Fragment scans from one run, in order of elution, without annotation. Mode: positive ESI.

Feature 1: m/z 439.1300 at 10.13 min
<peaks>
210.185	5;
238.996	23;
254.018	39;
255.025	11;
291.066	7;
292.070	10;
293.045	6;
311.054	55;
339.085	100;
340.089	13;
383.113	91;
384.120	12
</peaks>

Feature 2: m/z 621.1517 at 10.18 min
<peaks>
315.062	74;
316.068	6;
329.078	100;
330.082	12
</peaks>

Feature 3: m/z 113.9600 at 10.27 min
<peaks>
55.935	6;
62.024	4;
71.029	100;
72.937	13;
80.035	18;
90.001	15;
90.948	5;
91.001	14;
96.081	9;
99.006	8;
100.006	6;
100.024	4
</peaks>

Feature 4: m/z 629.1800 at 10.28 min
<peaks>
238.995	28;
254.018	100;
255.025	14;
307.096	51;
322.101	9;
323.086	11;
329.078	28
</peaks>

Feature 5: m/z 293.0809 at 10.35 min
<peaks>
80.058	2;
91.069	1;
93.127	1;
107.050	2;
115.964	2;
136.008	2;
139.074	2;
229.992	2;
275.201	7;
277.050	10;
278.057	31;
279.061	2;
293.081	100
</peaks>

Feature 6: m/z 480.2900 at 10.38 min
<peaks>
62.061	15;
137.060	6;
147.081	8;
151.075	100;
163.075	7;
165.091	16;
177.091	15;
191.108	5;
340.168	31;
341.172	5;
355.191	49;
380.726	4;
381.731	4
</peaks>

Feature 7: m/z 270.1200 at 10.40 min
<peaks>
56.965	50;
70.981	27;
88.991	11;
102.043	5;
107.002	6;
151.075	100;
152.079	12;
177.208	6;
191.054	27;
200.059	27;
204.115	23;
206.078	10;
208.073	6;
211.030	9;
213.782	6;
215.083	36;
222.091	82;
231.096	85;
232.098	8
</peaks>

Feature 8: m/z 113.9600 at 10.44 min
<peaks>
55.935	6;
71.029	100;
72.937	17;
80.035	22;
90.001	15;
90.948	7;
91.001	19;
96.081	10;
99.006	9;
100.006	5
</peaks>

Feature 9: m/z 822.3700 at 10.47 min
<peaks>
123.044	6;
153.055	100;
179.071	21;
203.107	70;
343.155	16;
360.359	5;
624.038	5
</peaks>

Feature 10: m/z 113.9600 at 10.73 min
<peaks>
55.935	6;
71.029	100;
71.930	5;
72.937	17;
80.035	21;
90.001	10;
90.948	8;
91.001	21;
96.081	9;
99.006	11;
100.006	5
</peaks>

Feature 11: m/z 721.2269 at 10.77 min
<peaks>
83.049	100;
227.070	20;
280.301	4;
281.116	5;
327.120	6;
335.128	23;
349.105	8;
409.126	96;
410.127	5;
468.283	4
</peaks>

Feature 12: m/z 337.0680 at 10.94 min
<peaks>
118.912	1;
250.013	1;
288.170	1;
306.084	2;
337.068	100
</peaks>

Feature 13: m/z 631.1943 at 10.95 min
<peaks>
89.060	6;
140.068	7;
317.115	83;
317.383	5;
318.117	16;
337.068	100;
338.072	14
</peaks>

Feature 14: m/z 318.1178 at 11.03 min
<peaks>
89.097	8;
92.118	10;
155.953	10;
195.884	11;
238.766	11;
285.065	20;
294.883	15;
318.119	100
</peaks>

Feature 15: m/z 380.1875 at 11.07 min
<peaks>
91.050	5;
92.058	5;
142.970	5;
159.899	5;
252.065	46;
306.111	18;
324.121	38;
380.186	100
</peaks>

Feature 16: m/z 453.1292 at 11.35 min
<peaks>
57.070	42;
227.071	40;
228.074	8;
245.081	60;
246.084	16;
251.069	10;
329.139	11;
351.121	17;
352.123	7;
411.141	100;
412.145	50
</peaks>

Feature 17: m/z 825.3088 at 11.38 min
<peaks>
57.070	19;
163.039	11;
227.070	24;
245.081	46;
246.084	4;
251.068	11;
269.081	7;
299.091	9;
329.138	10;
351.120	14;
377.137	8;
411.142	100;
412.145	13;
437.152	18
</peaks>

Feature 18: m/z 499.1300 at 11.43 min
<peaks>
69.070	15;
163.039	100;
181.050	17;
219.102	4;
255.102	10;
269.081	63;
287.091	12;
299.091	50;
305.117	7;
385.133	4
</peaks>

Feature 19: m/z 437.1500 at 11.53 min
<peaks>
111.859	23;
163.039	100;
204.120	22;
242.226	26;
269.082	43;
377.137	50
</peaks>

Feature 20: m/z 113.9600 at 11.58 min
<peaks>
55.935	5;
62.024	6;
71.029	100;
71.930	5;
72.937	20;
80.034	20;
90.001	27;
90.948	12;
91.001	23;
92.000	4;
96.081	7;
99.006	10;
100.006	8;
100.024	4
</peaks>

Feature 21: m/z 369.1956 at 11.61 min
<peaks>
62.896	4;
69.070	33;
81.029	5;
84.960	9;
89.035	5;
98.975	52;
116.986	34;
130.944	5;
134.996	7;
144.981	6;
162.991	7;
286.046	23;
301.070	100;
302.076	9;
323.189	58;
324.192	8
</peaks>

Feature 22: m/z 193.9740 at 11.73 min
<peaks>
58.066	30;
135.044	100
</peaks>

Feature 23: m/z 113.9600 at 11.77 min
<peaks>
55.935	5;
71.029	100;
71.930	6;
72.937	25;
80.035	19;
90.001	15;
90.948	10;
91.001	17;
96.081	5;
99.006	10;
100.006	7;
100.024	5
</peaks>

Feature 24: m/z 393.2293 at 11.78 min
<peaks>
84.960	100;
125.156	6;
149.024	31;
150.027	13;
251.069	11;
269.082	11;
357.210	12;
375.220	39;
393.225	14
</peaks>

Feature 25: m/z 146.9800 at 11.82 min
<peaks>
64.928	16;
84.960	7;
105.954	10;
123.965	100;
124.015	29;
146.981	5
</peaks>

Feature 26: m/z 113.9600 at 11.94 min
<peaks>
55.935	5;
62.024	5;
71.029	100;
72.937	17;
80.034	20;
90.001	17;
90.948	8;
91.001	16;
96.081	5;
99.006	12;
100.006	7
</peaks>

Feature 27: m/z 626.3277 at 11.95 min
<peaks>
54.942	5;
82.113	6;
90.890	6;
120.916	6;
229.086	100;
247.096	41;
320.092	10;
326.102	56;
338.101	32;
409.276	10;
506.286	15
</peaks>

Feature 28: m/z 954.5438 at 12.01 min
<peaks>
91.928	5;
142.048	15;
477.332	7;
564.362	100;
565.366	14
</peaks>

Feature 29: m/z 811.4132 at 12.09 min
<peaks>
146.982	13;
270.331	5;
321.144	21;
332.880	6;
421.233	100
</peaks>

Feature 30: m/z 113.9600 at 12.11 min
<peaks>
55.935	6;
62.024	5;
71.029	100;
71.930	6;
72.937	25;
80.035	14;
90.001	19;
90.948	8;
91.001	25;
96.081	6;
99.006	11;
100.006	6;
100.024	4
</peaks>

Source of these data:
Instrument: Q-Exactive plus
Run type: standard
Method: MS1 resolution 17K, TOP8
Material: NIH standard mixture
Dose: concentration level 2
Title: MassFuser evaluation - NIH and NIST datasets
